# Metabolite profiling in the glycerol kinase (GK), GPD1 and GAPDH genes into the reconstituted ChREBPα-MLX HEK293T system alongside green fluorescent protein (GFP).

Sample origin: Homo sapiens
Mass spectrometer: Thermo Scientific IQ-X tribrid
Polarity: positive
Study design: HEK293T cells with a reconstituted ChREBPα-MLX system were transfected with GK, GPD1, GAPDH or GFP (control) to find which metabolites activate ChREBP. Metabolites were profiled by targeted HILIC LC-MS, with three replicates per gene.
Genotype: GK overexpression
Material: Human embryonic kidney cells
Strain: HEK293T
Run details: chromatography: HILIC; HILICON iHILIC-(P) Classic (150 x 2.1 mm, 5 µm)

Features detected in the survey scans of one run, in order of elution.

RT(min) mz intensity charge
9.88 399.146 8.9e4 -
9.88 355.020 7.6e4 -
9.88 988.516 6.7e4 -
9.88 265.129 6.2e4 -
9.88 231.061 5.7e4 -
9.88 140.082 5.7e4 -
9.88 234.077 5.3e4 -
9.88 987.713 3.7e4 1
9.88 304.162 3.5e4 -
9.88 114.091 3.5e4 -
9.91 250.051 2.8e5 1
9.91 635.141 1.3e5 1
9.91 242.654 6.3e4 -
9.91 327.086 3.9e4 -
9.91 568.139 3.5e4 -
9.93 258.151 8.3e4 -
9.93 948.461 5.8e4 2
9.93 948.712 5.0e4 -
9.96 746.100 3.3e5 1
9.96 394.129 5.0e4 -
9.98 230.991 4.9e5 1
9.98 123.040 3.6e5 1
9.98 279.687 3.4e5 2
9.98 407.032 3.0e5 1
9.98 297.057 9.4e4 -
9.98 272.008 7.2e4 -
9.98 248.077 6.2e4 -
9.98 134.118 4.8e4 -
10.01 274.041 4.4e5 1
10.01 380.113 2.7e5 1
10.01 215.017 2.0e5 -
10.01 226.181 8.8e4 1
10.01 260.186 8.8e4 -
10.01 444.988 7.8e4 -
10.01 467.998 6.4e4 -
10.01 141.051 6.1e4 -
10.01 293.987 4.6e4 -
10.01 312.981 4.4e4 -
10.01 210.061 3.6e4 -
10.01 489.967 3.5e4 -
10.04 190.108 1.6e5 1
10.04 252.973 5.9e4 -
10.04 277.032 5.2e4 -
10.04 268.946 4.8e4 -
10.06 259.022 1.5e5 -
10.06 161.129 7.4e4 -
10.06 166.073 5.7e4 -
10.06 775.213 5.7e4 -
10.06 250.082 4.0e4 -
10.09 451.150 4.9e4 -
10.11 709.936 1.6e5 -
10.11 709.793 1.5e5 -
10.11 828.091 9.1e4 3
10.11 710.366 6.6e4 -
10.11 621.320 6.5e4 -
10.11 621.446 5.2e4 -
10.11 621.195 4.8e4 -
10.14 710.079 1.5e5 -
10.14 710.222 1.2e5 -
10.14 372.036 9.4e4 -
10.14 310.009 8.2e4 -
10.14 827.924 7.0e4 3
10.14 292.983 4.9e4 -
10.14 709.650 4.9e4 -
10.14 710.509 4.3e4 -
10.17 524.957 6.5e5 1
10.17 606.085 5.2e5 1
10.17 547.973 3.4e5 1
10.17 523.973 2.8e5 1
10.17 990.915 1.6e5 1
10.17 239.139 1.4e5 -
10.17 97.991 1.1e5 -
10.17 522.932 9.8e4 -
10.17 139.018 8.7e4 -
10.17 928.001 7.6e4 -
10.17 968.945 6.8e4 -
10.17 604.923 5.7e4 1
10.17 544.902 5.7e4 -
10.17 439.157 5.2e4 -
10.17 100.024 3.9e4 -
10.17 563.950 3.7e4 -
10.22 104.110 4.5e4 -
10.25 425.141 8.9e4 -
10.25 340.064 6.5e4 -
10.27 205.155 4.9e5 1
10.27 104.109 8.8e4 -
10.30 76.076 1.5e5 -
10.30 775.213 4.1e4 -
10.32 250.051 2.0e5 -
10.32 188.116 1.5e5 2
10.32 375.225 1.1e5 1
10.32 383.129 6.5e4 2
10.32 969.194 4.3e4 -
10.32 144.102 4.2e4 -
10.32 969.337 3.8e4 -
10.35 188.176 3.4e5 1
10.35 306.077 1.3e5 -
10.35 119.090 9.3e4 -
10.35 251.167 9.2e4 2
10.35 150.055 9.1e4 -
10.35 198.209 8.6e4 -
10.35 266.056 8.4e4 -
10.35 306.265 7.2e4 -
10.35 117.066 6.9e4 -
10.35 234.077 5.8e4 -
10.35 910.089 5.7e4 -
10.35 250.082 5.6e4 -
10.35 127.087 5.3e4 -
10.35 845.227 5.3e4 -
10.35 101.107 5.0e4 -
10.35 185.092 4.6e4 -
10.35 411.125 4.4e4 -
10.35 910.322 4.4e4 -
10.35 251.176 4.4e4 -
10.35 279.160 4.4e4 -
10.35 125.107 4.2e4 -
10.35 421.174 4.1e4 -
10.35 122.081 4.1e4 -
10.35 89.071 3.9e4 -
10.38 243.027 6.2e4 -
10.40 99.055 2.1e5 -
10.40 416.916 4.2e4 -
10.40 788.879 3.7e4 -
10.43 102.128 2.8e5 1
10.43 378.960 2.1e5 -
10.43 194.118 1.7e5 -
10.43 88.076 1.7e5 -
10.43 702.980 9.8e4 -
10.43 167.082 9.5e4 -
10.43 362.986 8.4e4 -
10.43 344.050 8.2e4 -
10.43 718.955 8.1e4 -
10.43 845.370 7.5e4 -
10.43 400.971 5.5e4 -
10.43 845.297 5.2e4 -
10.43 307.060 5.2e4 -
10.43 340.020 5.1e4 -
10.43 740.937 5.0e4 -
10.43 788.746 4.8e4 -
10.43 704.947 4.8e4 -
10.43 788.946 4.7e4 -
10.43 400.942 4.7e4 -
10.43 116.073 4.0e4 -
10.43 100.039 3.9e4 -
10.43 248.077 3.7e4 -
10.45 258.111 6.0e5 -
10.45 322.993 5.9e5 1
10.45 306.094 4.6e5 1
10.45 681.000 2.3e5 -
10.45 263.088 8.7e4 -
10.45 404.000 4.7e4 -
10.51 341.004 5.8e5 1
10.51 204.033 1.8e5 1
10.51 186.022 1.3e5 -
10.51 823.988 1.3e5 -
10.51 232.028 1.2e5 -
10.51 258.663 9.6e4 2
10.51 845.959 9.5e4 1
10.51 523.973 8.3e4 -
10.51 522.989 4.8e4 -
10.51 521.947 4.7e4 -
10.51 352.093 4.3e4 -
10.53 164.128 5.5e5 1
10.53 112.051 2.1e5 -
10.53 250.027 5.1e4 -
10.53 358.031 4.6e4 -
10.61 266.116 1.0e5 -
10.61 266.056 5.1e4 -
10.61 234.078 4.7e4 -
10.61 250.082 4.4e4 -
10.61 308.187 3.5e4 -
10.64 424.103 5.4e5 1
10.64 285.198 8.1e4 2
10.64 387.261 5.7e4 -
10.64 353.004 5.3e4 -
10.64 845.084 4.5e4 -
10.64 350.229 4.5e4 -
10.64 462.059 4.3e4 -
10.64 910.166 3.9e4 -
10.64 789.147 3.7e4 -
10.72 192.123 6.1e4 -
10.72 309.166 5.0e4 -
10.74 405.010 4.4e5 1
10.74 364.204 1.9e5 2
10.74 422.037 7.1e4 -
10.74 581.043 4.4e4 -
10.77 162.113 3.0e5 -
10.77 598.069 1.9e5 1
10.77 146.118 8.6e4 -
10.77 126.022 7.6e4 -
10.77 618.998 7.4e4 1
10.77 133.074 6.9e4 -
10.77 603.024 5.0e4 -
10.93 390.960 3.7e4 -
10.96 563.979 5.0e5 1
10.96 258.111 4.9e5 1
10.96 545.969 4.5e5 1
10.96 561.953 8.0e4 -
10.96 562.995 5.7e4 -
10.96 152.057 3.6e4 -
10.98 583.926 3.5e4 1
11.04 399.901 3.7e4 3
11.06 204.148 1.6e5 -
11.06 158.129 6.6e4 -
11.09 147.113 7.3e4 -
11.09 203.159 7.0e4 -
11.14 188.176 3.5e5 -
11.14 164.128 9.4e4 -
11.14 160.076 8.6e4 -
11.14 137.071 5.3e4 -
11.14 177.103 3.7e4 -
11.17 371.266 8.3e4 1
11.17 186.137 4.2e4 -
11.20 238.637 4.4e4 -
11.25 162.113 2.3e5 -
11.25 258.111 2.2e5 -
11.25 248.143 2.0e5 1
11.25 146.118 7.9e4 -
11.25 152.022 3.8e4 -
11.28 338.526 5.4e4 3
11.28 345.250 3.7e4 -
11.33 114.069 3.6e4 -
11.36 198.209 1.3e5 2
11.38 233.655 3.4e5 2
11.38 130.086 2.5e5 1
11.38 95.060 1.3e5 -
11.38 933.000 9.0e4 -
11.38 991.439 7.5e4 -
11.38 744.590 6.5e4 -
11.38 269.108 6.3e4 -
11.38 744.499 6.3e4 -
11.38 190.158 5.5e4 -
11.38 144.138 5.3e4 -
11.38 176.876 5.1e4 -
11.38 102.066 4.9e4 -
11.38 933.179 4.2e4 -
11.38 910.276 4.0e4 -
11.38 881.112 3.9e4 -
11.38 991.188 3.8e4 -
11.38 115.123 3.8e4 -
11.38 932.884 3.6e4 -
11.38 437.915 3.6e4 3
11.38 135.077 3.5e4 -
11.41 819.049 7.1e4 -
11.41 744.955 4.5e4 -
11.41 991.377 4.0e4 -
11.41 818.848 3.6e4 -
11.44 819.149 5.5e4 -
11.44 189.152 4.1e4 -
11.46 220.647 1.3e5 2
11.46 744.681 7.4e4 -
11.49 90.055 5.5e5 -
11.49 258.110 2.7e5 -
11.49 162.113 2.5e5 -
11.49 744.773 1.1e5 -
11.49 932.942 1.1e5 -
11.49 819.249 1.1e5 -
11.49 146.165 1.1e5 -
11.49 160.902 9.9e4 -
11.49 991.314 9.8e4 -
11.49 144.928 9.6e4 -
11.49 744.864 8.9e4 -
11.49 126.022 8.8e4 -
11.49 932.764 7.4e4 -
11.49 933.119 6.9e4 -
11.49 133.074 6.9e4 -
11.49 818.948 6.9e4 -
11.49 94.930 6.7e4 -
11.49 146.118 6.3e4 -
11.49 212.043 6.1e4 -
11.49 910.053 5.8e4 -
11.49 909.941 5.6e4 -
11.49 991.064 5.4e4 -
11.49 200.184 5.3e4 -
11.49 97.076 4.9e4 -
11.49 819.350 4.7e4 -
11.49 421.174 4.4e4 -
11.49 909.831 4.4e4 3
11.49 155.154 4.2e4 -
11.49 881.279 3.8e4 -
11.49 158.922 3.7e4 -
11.49 78.956 3.7e4 -
11.49 881.225 3.6e4 -
11.49 933.059 3.6e4 -
11.51 244.166 5.3e4 -
11.54 70.065 2.0e5 -
11.54 475.054 1.0e5 -
11.54 174.124 6.3e4 -
11.54 96.045 5.7e4 -
11.54 881.057 4.2e4 -
11.54 290.270 3.7e4 -
11.54 133.105 3.5e4 -
11.57 214.647 2.1e5 2
11.59 991.251 3.8e4 -
11.62 714.895 1.1e5 -
11.62 266.056 1.1e5 -
11.62 191.139 9.4e4 -
11.62 779.794 8.2e4 -
11.62 719.059 7.9e4 1
11.62 260.186 7.2e4 -
11.62 779.977 5.5e4 -
11.62 571.122 5.4e4 -
11.62 857.270 5.3e4 -
11.62 228.113 4.4e4 -
11.62 116.073 4.1e4 -
11.62 322.049 3.8e4 -
11.62 952.634 3.8e4 -
11.64 665.129 4.3e5 1
11.64 286.056 3.2e5 1
11.64 367.136 3.2e5 1
11.64 250.051 3.0e5 1
11.64 276.072 2.8e5 -
11.64 681.103 2.8e5 1
11.64 714.728 2.0e5 -
11.64 343.235 1.6e5 1
11.64 779.612 1.4e5 -
11.64 258.061 1.4e5 -
11.64 190.108 1.3e5 -
11.64 779.521 1.3e5 -
11.64 779.885 1.0e5 -
11.64 779.703 1.0e5 -
11.64 703.085 1.0e5 1
11.64 382.016 8.5e4 -
11.64 714.478 8.3e4 2
11.64 857.472 7.8e4 -
11.64 857.372 7.8e4 -
11.64 857.171 7.6e4 -
11.64 540.144 7.3e4 -
11.64 425.141 7.1e4 -
11.64 571.152 6.2e4 1
11.64 397.989 5.9e4 -
11.64 555.148 5.8e4 -
11.64 80.519 5.4e4 -
11.64 587.126 5.3e4 -
11.64 80.520 5.3e4 -
11.64 234.077 4.9e4 -
11.64 779.247 4.5e4 -
11.64 240.051 4.3e4 -
11.64 212.056 3.9e4 -
11.64 114.069 3.8e4 -
11.64 366.042 3.5e4 -
11.67 779.430 1.2e5 -
11.67 857.572 5.7e4 -
11.67 715.062 5.6e4 -
11.70 179.129 5.7e5 2
11.70 250.082 6.2e4 -
11.75 714.812 1.9e5 -
11.75 714.645 1.4e5 -
11.75 779.338 7.3e4 -
11.75 298.188 5.2e4 -
11.78 714.561 1.2e5 -
11.78 373.246 1.2e5 1
11.78 187.127 9.7e4 -
11.91 213.640 3.2e5 2
11.91 426.272 3.5e4 -
11.94 144.102 2.1e5 1
11.96 485.309 7.2e4 1
11.99 188.140 2.2e5 1
11.99 428.038 5.2e4 -
11.99 98.097 4.7e4 -
12.02 199.132 1.1e5 2
12.15 255.098 3.3e5 1
12.15 162.113 1.6e5 1
12.15 258.111 1.3e5 -
12.15 160.902 1.2e5 -
12.15 186.124 9.1e4 2
12.15 144.928 9.0e4 -
12.15 94.930 6.7e4 -
12.15 176.876 5.7e4 -
12.15 152.022 4.9e4 -
12.15 146.118 4.4e4 -
12.26 146.165 8.4e4 -
12.34 157.170 1.4e5 1
12.34 300.845 8.4e4 -
12.34 316.819 7.7e4 -
12.34 487.214 5.9e4 -
12.34 338.801 4.3e4 -
12.37 278.863 1.9e5 -
12.37 262.889 1.1e5 -
12.37 274.960 6.9e4 -
12.53 228.089 4.0e4 -
12.55 216.632 2.2e5 2
12.58 358.201 4.1e5 1
12.58 100.076 1.2e5 1
12.58 117.102 6.4e4 -
12.58 130.082 5.2e4 -
12.58 234.077 5.0e4 -
12.58 82.065 4.7e4 -
12.58 101.107 4.6e4 -
12.58 315.188 3.5e4 -
12.60 129.102 4.2e5 1
12.60 99.092 3.9e5 1
12.60 185.069 2.7e5 1
12.60 258.110 1.9e5 -
12.60 147.119 1.3e5 -
12.60 148.110 1.2e5 1
12.60 85.065 1.0e5 -
12.60 207.051 1.0e5 -
12.60 191.077 7.3e4 -
12.60 169.095 7.2e4 -
